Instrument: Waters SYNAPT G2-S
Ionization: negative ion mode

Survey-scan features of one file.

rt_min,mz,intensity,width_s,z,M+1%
2.15,225.077,4.9e3,21,-,-
2.15,401.145,4.8e3,46,1,30
2.15,417.176,4.7e3,38,-,-
2.21,275.023,1.8e6,17,-,-
2.21,261.007,6.8e5,14,1,7
2.21,273.008,6.7e5,17,-,-
2.21,258.992,3.2e5,17,-,-
2.21,193.051,1.6e5,12,-,-
2.21,179.035,8.3e4,17,-,-
2.21,230.997,7.9e4,17,-,-
2.21,135.045,4.7e4,17,-,-
2.21,195.066,4.0e4,17,-,-
2.21,363.166,3.8e4,17,1,18
2.21,151.040,3.6e4,17,-,-
2.21,181.051,3.5e4,17,-,-
2.21,134.037,2.2e4,17,-,-
2.21,377.145,1.8e4,26,-,-
2.21,341.087,1.6e4,22,-,-
2.21,479.119,1.2e4,17,1,31
2.21,292.085,9.0e3,17,-,-
2.21,270.991,8.6e3,17,-,-
2.21,397.077,4.1e3,24,-,-
2.21,289.002,3.8e3,17,-,-
2.21,355.103,3.6e3,67,-,-
2.21,333.118,3.4e3,17,-,-
2.29,245.012,1.2e6,17,-,-
2.29,203.002,7.9e5,17,-,-
2.29,383.098,4.2e5,12,1,16
2.29,218.997,5.5e4,13,-,-
2.29,123.045,3.8e4,17,-,-
2.29,369.083,3.6e4,38,-,-
2.29,165.056,3.3e4,21,-,-
2.29,405.176,1.0e4,17,-,-
2.29,415.160,9.4e3,29,-,-
2.29,399.129,7.9e3,21,-,-
2.29,119.050,5.1e3,33,-,-
2.29,417.140,4.3e3,29,-,-
2.29,321.028,4.0e3,21,-,-
2.35,212.003,6.5e6,17,1,13
2.35,263.104,1.6e5,12,-,-
2.35,132.045,6.9e4,29,-,-
2.35,242.997,4.2e4,21,-,-
2.35,215.002,3.9e4,21,-,-
2.35,301.002,2.5e4,21,-,-
2.35,397.114,2.2e4,21,-,-
2.35,163.040,7.6e3,26,-,-
2.35,221.046,6.7e3,17,-,-
2.43,287.023,1.2e6,12,-,-
2.43,233.013,2.2e5,16,-,-
2.43,179.055,1.6e5,33,-,-
2.43,383.044,1.4e5,21,1,15
2.43,401.182,7.0e4,21,1,20
2.43,207.066,6.6e4,16,-,-
2.43,250.072,4.7e4,12,-,-
2.43,145.062,4.1e4,21,-,-
2.43,163.076,2.5e4,16,-,-
2.43,241.119,2.1e4,21,-,-
2.43,153.056,1.3e4,42,-,-
2.43,403.161,1.2e4,33,-,-
2.43,217.108,9.9e3,21,-,-
2.43,206.082,8.8e3,24,-,-
2.43,339.072,7.2e3,37,-,-
2.43,306.102,7.2e3,24,-,-
2.43,285.135,4.8e3,33,-,-
2.43,425.108,3.9e3,29,-,-
2.43,303.088,3.7e3,26,-,-
2.49,415.034,5.9e4,17,1,17
2.49,367.103,5.5e4,26,1,18
2.49,371.135,5.4e4,17,-,-
2.49,399.166,4.4e4,17,1,20
2.49,191.056,1.4e4,26,-,-
2.49,289.039,1.3e4,12,-,-
2.49,357.119,1.2e4,26,-,-
2.49,341.124,1.0e4,21,-,-
2.49,525.125,9.6e3,17,-,-
2.49,261.134,9.1e3,21,-,-
2.49,197.082,9.1e3,17,-,-
2.49,239.092,9.1e3,12,-,-
2.49,443.192,7.4e3,43,1,30
2.49,335.134,6.3e3,26,-,-
2.49,437.109,6.0e3,17,-,-
2.49,395.096,5.9e3,33,-,-
2.49,335.078,5.4e3,12,-,-
2.49,361.114,5.3e3,29,-,-
2.49,374.118,5.3e3,24,-,-
2.49,304.122,5.2e3,24,1,19
2.49,199.098,4.0e3,41,-,-
2.49,261.044,3.8e3,21,-,-
2.55,321.101,1.2e5,16,-,-
2.55,259.119,3.0e4,16,-,-
2.55,393.050,2.1e4,21,-,-
2.55,343.140,1.5e4,21,1,18
2.55,403.196,1.3e4,26,-,-
2.55,167.037,8.5e3,16,-,-
2.55,305.106,6.6e3,29,-,-
2.55,331.049,6.2e3,29,-,-
2.55,281.101,5.5e3,24,-,-
2.55,411.093,3.7e3,24,-,-
2.55,331.013,3.3e3,26,-,-
2.63,379.180,2.5e5,21,-,-
